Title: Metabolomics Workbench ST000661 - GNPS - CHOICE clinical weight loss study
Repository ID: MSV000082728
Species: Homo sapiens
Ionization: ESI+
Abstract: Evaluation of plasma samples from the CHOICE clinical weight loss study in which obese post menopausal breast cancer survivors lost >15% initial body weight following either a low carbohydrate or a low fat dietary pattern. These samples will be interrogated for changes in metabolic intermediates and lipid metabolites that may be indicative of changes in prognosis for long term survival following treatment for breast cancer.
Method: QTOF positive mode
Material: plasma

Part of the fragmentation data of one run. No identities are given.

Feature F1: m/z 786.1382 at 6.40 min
125.0014 5
184.0748 100
185.0777 16
783.0953 3

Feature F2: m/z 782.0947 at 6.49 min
125.0024 6
184.0741 100
339.2890 3
480.3481 3
526.3251 6
625.5253 5
753.6031 6
766.5764 18
780.1769 4

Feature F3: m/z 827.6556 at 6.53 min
124.9966 1
184.0729 36
463.3240 15
628.5370 3
768.5851 5
769.5952 33
809.6577 4
827.6650 100

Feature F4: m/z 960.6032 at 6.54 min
184.0734 11
766.5794 100
960.6058 20

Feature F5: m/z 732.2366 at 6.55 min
125.0008 5
184.0730 100

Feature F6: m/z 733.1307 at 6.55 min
124.9995 4
184.0728 100
185.0766 20
714.5960 5
730.2627 3

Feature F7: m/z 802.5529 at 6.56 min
125.0008 4
184.0739 81
502.3286 8
601.4990 2
601.5206 8
744.5974 6
802.5463 100

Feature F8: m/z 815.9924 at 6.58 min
125.0010 5
184.0735 100
573.4451 4
756.5012 7
797.6539 13
810.5967 3
813.0568 4

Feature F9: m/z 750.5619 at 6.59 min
281.2879 4
364.2644 8
365.2651 6
366.2694 4
385.2737 10
386.2771 23
387.2827 14
608.5180 3
609.5236 100

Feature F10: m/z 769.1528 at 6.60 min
125.0000 4
184.0739 100
760.5875 12

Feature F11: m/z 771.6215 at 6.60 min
125.0058 5
184.0733 100
185.0773 38
186.0782 20
187.0781 4
504.3438 5
599.5176 4
760.5911 11
769.1014 4
769.2093 4

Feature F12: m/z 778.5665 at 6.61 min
184.0730 13
388.2826 2
504.3428 2
579.5333 4
637.5180 54
778.5566 100

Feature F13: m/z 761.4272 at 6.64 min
125.0006 6
184.0739 100
185.0764 20
759.1644 7

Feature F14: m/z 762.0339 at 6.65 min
86.0987 3
125.0006 7
184.0738 100
185.0764 26
759.1743 5

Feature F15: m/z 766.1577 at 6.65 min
125.0006 17
166.0583 5
184.0735 100
185.0759 33
186.0798 5
577.5079 5
580.5361 16
581.5405 5
625.5142 27
761.5907 22

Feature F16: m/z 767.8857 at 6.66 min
184.0733 39
185.0758 5
582.5414 5
625.5230 7
626.5225 100

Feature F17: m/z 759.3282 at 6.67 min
124.9992 6
184.0726 100
185.0754 8

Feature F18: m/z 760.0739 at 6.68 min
125.0005 5
184.0731 100
185.0766 11
186.0765 4
758.1599 5
758.1888 4

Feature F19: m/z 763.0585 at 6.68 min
125.0005 5
184.0732 100
185.0766 29
186.0779 11

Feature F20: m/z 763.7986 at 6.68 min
125.0007 4
184.0739 100
185.0768 43
186.0782 32
187.0807 5
761.1742 7

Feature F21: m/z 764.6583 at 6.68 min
184.0733 26
185.0767 13
186.0778 11
187.0804 3
579.5353 100
623.5014 3

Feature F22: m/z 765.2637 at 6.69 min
184.0727 37
185.0760 11
186.0774 14
187.0773 11
579.5393 100
580.5388 63

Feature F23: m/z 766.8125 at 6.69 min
184.0730 100
339.2898 3
577.5198 7
579.5339 8
580.5399 7
581.5405 43
625.5190 100
707.5117 4

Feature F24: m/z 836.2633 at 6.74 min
125.0006 5
184.0732 100
185.0766 15
832.9572 4

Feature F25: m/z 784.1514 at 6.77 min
124.9992 3
184.0739 100
185.0789 4
765.6373 4

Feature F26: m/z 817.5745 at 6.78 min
125.0005 15
166.0635 4
184.0740 63
504.3381 4
506.3634 10
524.3660 6
526.3369 4
544.3668 3
627.5247 6
675.4355 4
810.6013 100
817.5773 43

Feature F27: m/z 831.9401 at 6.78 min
184.0727 85
508.3713 20
648.5470 6
772.5773 100
773.5093 13
810.5880 38

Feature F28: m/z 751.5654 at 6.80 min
119.0851 8
135.1185 4
175.1517 6
184.0695 3
185.0769 5
203.1779 10
269.2285 8
270.2290 4
271.2416 4
292.3066 15
293.3055 11
330.2992 4
331.2874 5
361.2736 100
362.2772 99
364.2493 5
365.2619 9
387.2889 6
388.2903 3
390.1681 4
390.2747 58
391.2824 42
441.2401 6
484.2859 7
485.2756 9
485.2910 10
609.5295 13
610.5275 81
627.5299 4
627.5660 6
733.5367 14

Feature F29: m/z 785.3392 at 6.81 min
184.0732 100
185.0749 8

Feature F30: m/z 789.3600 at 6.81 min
125.0000 5
184.0733 100
185.0763 28
186.0766 11

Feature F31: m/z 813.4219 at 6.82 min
124.9998 4
184.0733 100
185.0767 28
186.0784 15
811.0250 3

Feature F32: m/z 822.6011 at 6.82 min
184.0730 16
185.0728 4
186.0776 1
187.0809 1
196.0727 10
814.6171 2
822.6092 100

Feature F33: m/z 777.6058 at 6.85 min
86.0957 1
124.9990 1
184.0724 25
185.0764 3
186.0782 4
361.2667 1
361.2964 2
362.2715 1
387.2894 10
388.2912 11
390.2763 5
390.2975 1
391.2704 1
391.2826 2
416.2925 2
417.2965 3
510.3018 2
511.2853 1
635.5400 2
636.5359 14
759.5745 1
775.0948 2
777.6109 100

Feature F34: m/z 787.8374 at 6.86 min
86.0984 5
125.0002 12
184.0730 100
184.8559 8
184.9658 5
185.0749 36
524.3698 3
525.3734 5
785.1081 20

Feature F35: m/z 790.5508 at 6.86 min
86.0979 3
124.9995 11
166.0634 4
184.0724 100
184.8537 3
185.0759 49
186.0775 27
187.0799 6
507.3651 3
604.5297 4
605.5511 9
787.6003 51

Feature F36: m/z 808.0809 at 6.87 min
184.0730 100
185.0803 6
502.3270 4
506.3882 7
508.3503 5
625.5284 8
642.2664 8
652.5375 8
749.4905 7
749.5079 19
769.4578 5
786.5992 53
786.6324 5
787.6069 66
788.6135 40
808.0821 13

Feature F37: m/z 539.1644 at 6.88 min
73.0543 2
147.0669 14
148.0695 5
149.0619 6
221.0859 4
264.2686 4
267.0171 2
268.0069 2
281.0503 22
282.0508 42
282.1590 3
283.0473 47
284.0497 41
301.0591 6
327.9767 5
328.9636 7
328.9821 4
329.9599 11
329.9818 6
342.0169 2
343.0181 4
344.0133 7
416.0356 7
417.0377 10
418.0164 3
418.0380 22
505.1031 2
506.1060 34
506.1330 2
506.1482 3
520.5057 2
522.1359 44
539.1600 100

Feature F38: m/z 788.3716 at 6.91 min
125.0007 6
184.0731 100
185.0760 24
186.0783 3

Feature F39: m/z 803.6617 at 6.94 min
184.0728 33
185.0764 1
437.3165 2
465.3462 1
744.5972 2
745.5882 15
785.6710 1
798.6296 1
803.6591 100

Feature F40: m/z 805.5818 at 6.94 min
184.0757 28
185.0772 6
186.0804 3
502.3303 11
603.5410 8
622.4798 20
664.5474 2
746.4907 4
746.5312 15
747.5915 2
747.6243 9
805.5779 100
